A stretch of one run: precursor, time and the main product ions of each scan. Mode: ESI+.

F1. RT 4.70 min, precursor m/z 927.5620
strong (>30%): 377.1755 438.2913 325.2026 927.5574
medium (5-30%): 378.1748 439.2930 155.0594 86.0658 223.0926 326.2067 302.1357 551.3761 665.4222 576.3777 477.3050 818.5085 495.3125 490.2599

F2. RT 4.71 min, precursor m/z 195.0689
strong (>30%): 138.0418
medium (5-30%): 110.0437 195.0685 123.0169 83.0292
weak (<5%): 139.0443 109.0118 98.0303

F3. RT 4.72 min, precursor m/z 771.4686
strong (>30%): 320.1502
medium (5-30%): 155.0593 321.1534 86.0656 339.2180 223.0914 70.0314
weak (<5%): 127.0613 322.1567 166.0646 340.2214 452.3054 311.2232 156.0604 433.2395 392.2462 211.1262

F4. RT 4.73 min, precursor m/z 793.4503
strong (>30%): 793.4487 646.3789
medium (5-30%): 647.3818
weak (<5%): 337.2610 320.1499 648.3821 568.3069 446.2977 791.4587 275.1580 378.2289 277.1772 249.1455 163.0161 360.2226 195.0686 321.1450 342.1342

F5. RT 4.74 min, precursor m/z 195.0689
strong (>30%): 138.0417
medium (5-30%): 110.0434 195.0687 123.0172 83.0291
weak (<5%): 109.0120 139.0447 69.0111

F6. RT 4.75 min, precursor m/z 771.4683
strong (>30%): 320.1491
medium (5-30%): 155.0596 321.1522 339.2185 86.0654 223.0910 127.0616 70.0311 340.2208
weak (<5%): 166.0636 156.0617 173.0717 433.2371 376.2509 452.3008 195.0650 322.1593 279.1564

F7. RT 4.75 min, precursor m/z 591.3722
strong (>30%): 591.3706 478.2842
medium (5-30%): 365.1974 479.2888 432.2763 195.0680 319.1896
weak (<5%): 110.0428 480.2864 366.2023 380.2426 129.0761 267.1560 381.1962 252.1084 521.2645 253.0901 143.0948

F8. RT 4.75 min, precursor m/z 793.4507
strong (>30%): 793.4509
medium (5-30%): 646.3801 647.3890
weak (<5%): 120.0543 791.4598 648.3881 195.0681 320.1469 129.0769 155.0587 342.1315 446.2959 546.7613 414.1848 129.0395 323.1361 449.1889

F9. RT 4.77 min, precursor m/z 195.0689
strong (>30%): 138.0417
medium (5-30%): 110.0439 195.0688 123.0167 83.0295
weak (<5%): 139.0459 109.0124

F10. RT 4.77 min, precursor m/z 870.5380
strong (>30%): 325.2018 438.2909 320.1497
medium (5-30%): 86.0655 439.2942 321.1526 326.2046 155.0590 551.3776 297.2055 433.2399 552.3805 440.2975
weak (<5%): 322.1545 410.2940 223.0912 327.2083 70.0307

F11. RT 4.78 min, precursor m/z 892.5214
strong (>30%): 892.5200
medium (5-30%): 745.4479
weak (<5%): 746.4549 320.1521 325.2000 747.4539 439.2961 438.2904 681.3953 545.3668 352.2492 455.2267

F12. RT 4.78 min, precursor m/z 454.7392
strong (>30%): 381.2022 120.0542 352.6912 381.7030 353.1914
medium (5-30%): 454.7380 382.2032 332.1818 358.1996 329.6853 353.6947 121.0583 330.1858 290.1615 358.6961 332.6815 349.1757 256.1278

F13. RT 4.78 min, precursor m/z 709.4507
strong (>30%): 366.2294 394.2272 465.2669
medium (5-30%): 367.2342 466.2688 395.2309
weak (<5%): 578.3482 368.2398 155.0960 127.0998 157.1084 245.1707 185.1117 98.0676 138.0680 396.2343

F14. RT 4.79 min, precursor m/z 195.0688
strong (>30%): 138.0419
medium (5-30%): 195.0686 110.0436 123.0169 83.0292
weak (<5%): 109.0119 139.0455 111.0277 69.0112

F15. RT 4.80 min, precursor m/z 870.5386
strong (>30%): 325.2019 320.1498 438.2904
medium (5-30%): 86.0656 326.2051 439.2935 155.0592 321.1529 551.3796 297.2056 433.2370
weak (<5%): 410.2928 70.0322 223.0917 552.3784 440.2940 327.2060 434.2411

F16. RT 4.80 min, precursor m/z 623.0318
strong (>30%): 540.0034 623.0314 477.9848 558.0142
medium (5-30%): 393.9635 475.9900 455.9829 413.9710 415.9664 331.9446 541.0037 351.9506 457.9777 289.9305 373.9571
weak (<5%): 353.9490 287.9351 290.9157

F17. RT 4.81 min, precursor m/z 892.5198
strong (>30%): 892.5199
medium (5-30%): 745.4501 746.4550
weak (<5%): 320.1508 747.4614 295.1929 681.3967 727.4451 477.3044 439.2899 86.0641 235.1280 325.2032 455.2196

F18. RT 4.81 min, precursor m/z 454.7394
strong (>30%): 381.2026 352.6899 120.0543 381.7027
medium (5-30%): 353.1893 454.7391 382.2057 353.6914 329.6869 121.0574 332.6843 256.1304 86.0664
weak (<5%): 129.0768 358.6969 349.1739 423.1704 338.6935

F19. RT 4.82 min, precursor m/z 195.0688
strong (>30%): 138.0419
medium (5-30%): 110.0436 195.0689 123.0165 83.0292 109.0120
weak (<5%): 139.0453 69.0112

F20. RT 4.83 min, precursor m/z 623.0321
strong (>30%): 540.0038 623.0308 477.9838 558.0152
medium (5-30%): 393.9626 475.9893 455.9821 413.9704 415.9659 331.9441 541.0068 351.9506 289.9307 457.9781 290.9158
weak (<5%): 373.9556 309.9407 353.9458

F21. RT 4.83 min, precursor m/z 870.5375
strong (>30%): 325.2012 438.2902 320.1498 86.0652
medium (5-30%): 439.2942 326.2051 321.1535 155.0592 551.3787 297.2046 410.2956 433.2380
weak (<5%): 552.3843 70.0314 440.2984 223.0918 322.1519 327.2117

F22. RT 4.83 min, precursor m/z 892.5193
strong (>30%): 892.5197
medium (5-30%): 745.4494 320.1511 348.2190 461.3077 235.1290 746.4510
weak (<5%): 349.2208 462.3112 321.1556 236.1300 433.3086 574.3892 195.0697 155.0616 477.3032 890.4907 163.0151

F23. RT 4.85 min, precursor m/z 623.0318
strong (>30%): 540.0039 623.0321 477.9849 558.0148
medium (5-30%): 475.9888 393.9634 455.9827 413.9698 415.9673 331.9428 351.9509 541.0056 289.9315 457.9779 353.9476 290.9171 287.9355
weak (<5%): 269.9253

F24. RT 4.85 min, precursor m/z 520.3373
strong (>30%): 184.0539
medium (5-30%): 104.0786 185.0569 86.0668 124.9757 520.3436
weak (<5%): 110.0438 195.0699 136.0513 407.7017 186.0615 116.0424 405.2480 155.0632 337.2648 197.0995

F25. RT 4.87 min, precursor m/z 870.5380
strong (>30%): 325.2029 320.1507 438.2913 86.0656 439.2946
medium (5-30%): 326.2066 155.0605 321.1524 297.2033 551.3729 195.0684 70.0331 440.2992 433.2429 868.4249 443.2183 622.0250 543.2454

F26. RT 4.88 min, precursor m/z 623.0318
strong (>30%): 540.0034 623.0310 477.9853 558.0156
medium (5-30%): 393.9635 475.9904 455.9824 413.9709 415.9657 331.9444 351.9517 541.0058 289.9310 457.9791 290.9146 287.9360 333.9380 269.9244

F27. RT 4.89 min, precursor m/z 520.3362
strong (>30%): 184.0539
medium (5-30%): 104.0783 185.0551 86.0662 124.9724 520.3318 195.0668 120.0535
weak (<5%): 294.1663 110.0430 249.1798 84.0496 277.1451 196.0775 303.1137 129.0777 235.0898

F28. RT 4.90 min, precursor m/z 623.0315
strong (>30%): 540.0035 623.0317 477.9861 558.0141
medium (5-30%): 475.9883 393.9638 455.9820 331.9435 415.9651 413.9703 351.9507 289.9308 541.0076 457.9785 373.9563 290.9172 287.9346 291.9268

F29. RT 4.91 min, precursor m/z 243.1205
strong (>30%): 98.9461 116.9599
medium (5-30%): 134.9738 120.0543 152.9858 154.0506 110.0458 139.9776
weak (<5%): 102.9402 243.1176 71.9173

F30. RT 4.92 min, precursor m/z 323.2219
strong (>30%): 209.1473 323.2237
medium (5-30%): 210.1511 194.1241
weak (<5%): 277.2144 195.1258 138.0535 167.0950 137.0456 104.9637 155.0619 84.0498 100.0462 261.1333 120.0541 151.0633 136.0501 263.1521

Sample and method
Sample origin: Paenibacillus
MS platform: impact HD
Treatment: coffee extract
Medium: Nutrient Broth
Material: bacterial culture extract
Time: 48 h
Project: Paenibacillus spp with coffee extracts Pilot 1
